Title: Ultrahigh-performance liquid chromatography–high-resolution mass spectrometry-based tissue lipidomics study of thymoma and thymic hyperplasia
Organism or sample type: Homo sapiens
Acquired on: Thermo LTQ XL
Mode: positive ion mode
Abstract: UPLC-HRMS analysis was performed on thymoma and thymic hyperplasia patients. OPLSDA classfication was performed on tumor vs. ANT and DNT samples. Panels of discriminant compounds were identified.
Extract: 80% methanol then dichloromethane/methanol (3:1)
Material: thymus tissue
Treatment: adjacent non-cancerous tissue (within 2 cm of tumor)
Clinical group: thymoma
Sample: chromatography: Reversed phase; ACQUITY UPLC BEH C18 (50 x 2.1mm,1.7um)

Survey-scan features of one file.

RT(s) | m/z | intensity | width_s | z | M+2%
6 | 196.804 | 4.6e3 | 8 | - | -
11 | 115.122 | 6.3e4 | 5 | - | -
13 | 145.169 | 5.8e4 | 5 | - | -
14 | 167.012 | 1.9e4 | 15 | - | -
15 | 111.091 | 5.2e4 | 6 | - | -
15 | 117.138 | 3.7e4 | 17 | - | -
16 | 196.806 | 4.7e3 | 17 | - | -
21 | 115.122 | 6.1e4 | 20 | - | -
21 | 431.382 | 3.2e3 | 12 | - | -
22 | 111.091 | 5.3e4 | 11 | - | -
22 | 374.361 | 7.7e3 | 19 | - | -
24 | 145.169 | 6.0e4 | 14 | - | -
24 | 116.143 | 3.8e4 | 12 | - | -
26 | 430.406 | 1.5e4 | 17 | - | -
26 | 388.392 | 6.0e3 | 8 | 1 | -
27 | 384.346 | 4.0e4 | 13 | 1 | -
29 | 296.214 | 1.5e4 | 6 | - | -
30 | 608.381 | 1.3e4 | 7 | - | -
30 | 527.206 | 7.3e3 | 6 | - | -
31 | 164.128 | 6.6e4 | 5 | - | -
31 | 106.085 | 5.8e4 | 5 | - | -
31 | 146.117 | 5.6e4 | 7 | - | -
31 | 126.021 | 4.8e4 | 6 | - | -
31 | 564.356 | 3.8e4 | 7 | - | -
31 | 105.103 | 2.3e4 | 6 | - | -
31 | 182.103 | 2.0e4 | 4 | - | -
31 | 372.257 | 1.7e4 | 6 | - | -
31 | 160.133 | 1.5e4 | 6 | - | -
31 | 569.311 | 1.4e4 | 4 | - | -
31 | 314.099 | 1.3e4 | 11 | - | -
31 | 166.053 | 1.3e4 | 9 | - | -
31 | 198.688 | 1.1e4 | 4 | - | -
31 | 652.408 | 1.1e4 | 7 | - | -
31 | 533.319 | 9.7e3 | 5 | 2 | -
31 | 482.188 | 9.5e3 | 6 | - | -
31 | 481.686 | 8.8e3 | 5 | - | -
31 | 111.054 | 8.4e3 | 5 | - | -
31 | 584.353 | 7.7e3 | 6 | - | -
31 | 636.396 | 7.6e3 | 6 | - | -
31 | 330.093 | 6.0e3 | 5 | - | -
32 | 284.206 | 5.6e4 | 6 | - | -
32 | 481.259 | 5.6e4 | 5 | 1 | -
32 | 166.122 | 5.5e4 | 5 | - | -
32 | 328.232 | 3.6e4 | 6 | - | -
32 | 525.284 | 3.1e4 | 5 | - | -
32 | 216.063 | 2.3e4 | 6 | - | -
32 | 616.269 | 2.1e4 | 6 | - | -
32 | 294.938 | 2.0e4 | 5 | - | -
32 | 626.290 | 1.9e4 | 6 | - | -
32 | 345.271 | 1.9e4 | 4 | - | -
32 | 127.072 | 1.8e4 | 5 | - | -
32 | 342.130 | 1.7e4 | 7 | - | -
32 | 182.080 | 1.7e4 | 5 | - | -
32 | 630.248 | 1.5e4 | 7 | - | -
32 | 151.096 | 1.4e4 | 5 | - | -
32 | 608.389 | 1.4e4 | 5 | - | -
32 | 380.145 | 1.3e4 | 7 | - | -
32 | 203.150 | 1.1e4 | 5 | - | -
32 | 229.154 | 1.0e4 | 3 | - | -
32 | 656.265 | 9.9e3 | 7 | - | -
32 | 638.253 | 9.8e3 | 4 | - | -
32 | 555.331 | 8.8e3 | 6 | - | -
32 | 198.696 | 8.7e3 | 5 | - | -
32 | 654.247 | 8.5e3 | 6 | - | -
32 | 366.130 | 7.3e3 | 6 | - | -
32 | 584.290 | 7.1e3 | 8 | - | -
32 | 129.101 | 6.6e3 | 5 | - | -
33 | 147.076 | 6.8e4 | 5 | - | -
33 | 235.180 | 6.0e4 | 5 | - | -
33 | 582.264 | 6.0e4 | 6 | 1 | -
33 | 306.263 | 6.0e4 | 5 | - | -
33 | 172.133 | 5.4e4 | 5 | - | -
33 | 173.078 | 5.4e4 | 5 | - | -
33 | 240.180 | 4.2e4 | 5 | - | -
33 | 497.233 | 4.0e4 | 5 | - | -
33 | 215.125 | 3.7e4 | 4 | - | -
33 | 588.250 | 3.1e4 | 6 | 1 | -
33 | 106.049 | 2.9e4 | 7 | - | -
33 | 120.065 | 2.8e4 | 6 | - | -
33 | 233.078 | 2.7e4 | 5 | - | -
33 | 620.241 | 2.5e4 | 5 | - | -
33 | 564.253 | 2.2e4 | 5 | - | -
33 | 168.123 | 2.0e4 | 7 | - | -
33 | 590.268 | 1.9e4 | 5 | - | -
33 | 430.912 | 1.9e4 | 4 | - | -
33 | 600.274 | 1.8e4 | 7 | - | -
33 | 246.170 | 1.8e4 | 5 | - | -
33 | 614.253 | 1.7e4 | 5 | - | -
33 | 541.258 | 1.7e4 | 5 | - | -
33 | 386.156 | 1.6e4 | 5 | - | -
33 | 188.127 | 1.5e4 | 4 | - | -
33 | 608.280 | 1.5e4 | 6 | - | -
33 | 310.912 | 1.4e4 | 5 | - | -
33 | 370.160 | 1.3e4 | 7 | - | -
33 | 604.243 | 1.3e4 | 5 | - | -
33 | 429.264 | 1.2e4 | 6 | - | -
33 | 198.683 | 1.1e4 | 6 | - | -
33 | 574.277 | 1.1e4 | 5 | - | -
33 | 640.268 | 1.1e4 | 6 | - | -
33 | 231.206 | 1.0e4 | 5 | - | -
